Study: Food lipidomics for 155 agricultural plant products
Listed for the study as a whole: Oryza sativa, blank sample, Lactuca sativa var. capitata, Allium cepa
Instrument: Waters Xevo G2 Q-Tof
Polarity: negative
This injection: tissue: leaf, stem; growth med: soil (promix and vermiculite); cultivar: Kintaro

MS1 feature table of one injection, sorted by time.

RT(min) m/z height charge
4.54 968.507 7.1e3 1
4.54 197.809 1.1e3 -
4.54 1014.538 9.5e2 -
4.55 1065.488 5.8e3 1
4.55 990.529 3.4e3 1
4.55 989.536 1.7e3 -
4.55 180.841 9.0e2 -
4.57 825.575 3.0e3 1
4.59 825.565 3.4e3 1
4.59 775.556 1.8e3 1
4.59 842.564 1.0e3 -
4.59 815.539 9.1e2 -
4.60 1011.536 2.5e3 1
4.62 742.539 8.0e3 1
4.65 830.591 1.3e4 1
4.67 848.589 8.2e2 -
4.68 425.401 1.6e3 1
4.68 933.493 1.2e3 1
4.68 800.547 8.2e2 -
4.69 820.560 1.1e3 -
4.70 598.517 1.3e3 -
4.70 425.394 1.2e3 -
4.70 847.581 1.1e3 -
4.70 367.359 1.0e3 -
4.70 581.525 3.3e3 1
4.70 933.509 1.1e3 1
4.71 178.844 1.1e3 -
4.75 990.531 2.0e3 1
4.75 989.537 1.2e3 -
4.75 966.522 1.1e3 -
4.75 197.808 1.0e3 -
4.76 951.512 5.0e4 1
4.76 968.503 4.3e3 1
4.76 1065.496 3.1e3 1
4.76 774.597 2.6e3 -
4.76 965.530 1.0e3 -
4.76 944.480 8.2e2 1
4.77 941.485 1.6e3 1
4.80 769.558 1.6e3 1
4.81 974.620 1.4e3 -
4.83 860.647 6.8e3 1
4.83 850.617 4.6e3 1
4.83 877.636 4.4e3 1
4.83 768.554 3.6e3 -
4.83 827.594 8.8e2 -
4.84 814.644 2.8e3 1
4.85 857.612 1.1e3 -
4.85 912.607 9.7e2 1
4.85 975.626 9.5e2 -
4.86 508.474 1.5e4 1
4.87 571.472 2.5e3 1
4.88 856.612 1.7e3 -
4.89 840.573 1.6e3 -
4.89 776.628 9.8e2 -
4.93 439.416 8.3e3 1
4.94 997.522 1.4e3 -
4.96 935.517 8.7e3 1
4.96 109.041 9.5e2 -
4.97 859.623 1.4e3 -
4.98 834.607 8.0e2 1
4.99 842.632 1.6e3 1
5.00 832.607 2.4e3 1
5.00 841.579 8.5e2 -
5.00 997.518 1.9e3 -
5.02 461.400 5.0e3 -
5.02 998.522 1.6e3 -
5.02 158.975 1.2e3 -
5.02 996.706 1.2e3 -
5.02 767.565 8.2e2 -
5.03 531.442 1.8e3 1
5.03 462.405 1.9e3 -
5.03 439.412 1.2e3 -
5.04 691.431 8.1e2 1
5.04 829.661 9.0e2 -
5.05 971.520 1.7e3 -
5.05 874.661 3.5e3 1
5.05 892.652 1.8e3 -
5.05 954.537 1.3e3 -
5.06 864.633 2.8e3 1
5.06 828.648 1.1e3 -
5.06 988.634 1.2e3 1
5.07 891.653 2.7e3 -
5.07 543.464 1.2e3 -
5.08 770.570 3.3e3 1
5.08 1014.518 8.7e2 -
5.10 955.529 1.8e3 1
5.10 999.518 8.9e2 -
5.10 953.527 3.7e3 -
5.10 522.490 1.5e3 1
5.10 987.512 1.0e3 -
5.13 959.495 8.2e2 -
5.14 972.525 1.6e3 -
5.14 986.515 1.0e3 -
5.15 997.517 1.4e3 -
5.15 610.563 1.5e3 1
5.15 840.575 8.0e2 -
5.16 969.522 5.8e3 1
5.16 100.933 1.4e3 -
5.17 877.619 1.2e3 -
5.17 609.558 3.3e3 -
5.18 453.433 1.3e3 1
5.18 883.541 1.0e3 -
5.18 878.625 8.4e2 -
5.18 715.586 1.5e3 1
5.18 688.566 1.0e3 -
5.19 698.591 1.9e3 -
5.19 972.706 1.1e3 1
5.19 884.544 1.0e3 -
5.19 1083.505 9.3e2 -
5.20 395.392 1.8e3 1
5.20 812.569 1.4e3 1
5.20 176.843 1.3e3 -
5.20 197.808 1.2e3 -
5.20 221.842 9.6e2 -
5.22 1288.922 2.2e3 -
5.22 975.555 1.7e3 -
5.22 180.841 1.3e3 -
5.22 988.550 1.3e3 -
5.22 195.811 1.2e3 -
5.24 927.502 3.6e3 1
5.26 951.542 1.6e4 1
5.26 981.522 1.4e3 -
5.26 1079.399 8.4e2 1
5.27 937.530 6.4e5 1
5.27 951.547 1.8e4 1
5.27 938.696 5.9e3 -
5.27 982.523 1.4e3 1
5.27 989.497 1.4e3 -
5.27 1081.400 9.8e2 -
5.27 938.272 9.6e2 -
5.27 991.490 9.0e2 -
5.29 888.677 9.1e3 1
5.29 954.525 8.2e3 1
5.29 796.584 2.4e3 1
5.29 842.672 2.3e3 -
5.29 987.550 1.2e3 1
5.29 1055.528 8.0e2 -
5.32 1051.506 5.4e3 -
5.32 1053.509 3.0e3 -
5.32 905.661 2.2e3 1
5.34 976.551 2.9e3 1
5.34 1006.526 9.4e2 -
5.36 878.648 1.5e3 -
5.37 536.506 2.2e3 1
5.39 879.631 5.3e3 1
5.39 869.609 1.4e3 -
5.39 1000.554 1.1e3 -
5.40 997.551 5.4e3 1
5.41 669.449 9.5e2 -
5.41 1014.540 7.9e2 -
5.44 870.664 9.0e3 1
5.44 467.448 3.4e3 1
5.44 868.604 1.1e3 -
5.44 158.976 9.3e2 -
5.45 887.656 3.9e3 1
5.45 861.641 2.2e3 1
5.45 984.635 1.4e3 1
5.45 712.608 1.1e3 -
5.45 702.575 7.9e2 1
5.46 824.661 2.2e3 1
5.46 682.598 1.5e3 1
5.46 729.597 9.4e2 1
5.48 860.638 3.8e3 -
5.48 765.620 1.5e3 -
5.48 178.840 1.4e3 -
5.48 974.724 2.3e3 1
5.48 868.613 1.4e3 -
5.48 922.621 1.1e3 -
5.49 811.618 2.2e3 -
5.49 176.844 1.3e3 -
5.49 409.405 1.0e3 -
5.49 795.599 9.7e2 -
5.50 158.975 1.4e3 -
5.50 867.631 9.4e2 -
5.51 622.471 1.1e3 -
5.52 559.474 1.1e4 1
5.52 892.663 2.5e3 1
5.52 810.601 2.2e3 -
5.52 998.562 1.1e3 -
5.53 902.696 4.1e3 1
5.53 919.681 2.7e3 1
5.53 856.683 1.8e3 -
5.54 798.602 5.4e3 1
5.54 489.432 3.7e3 1
5.54 1016.675 1.2e3 1
5.57 929.506 1.4e3 -
5.59 937.533 6.2e4 1
5.59 954.522 4.9e3 1
5.59 951.548 1.4e3 1
5.59 197.808 1.2e3 -
5.59 988.551 1.1e3 -
5.59 531.441 9.7e2 -
5.59 571.499 8.4e2 -
5.60 1051.508 3.8e3 1
5.60 976.552 2.2e3 1
5.60 975.561 1.8e3 -
5.60 989.512 1.2e3 1
5.60 987.555 8.0e2 -
5.61 195.811 8.1e2 -
5.63 927.507 2.1e3 1
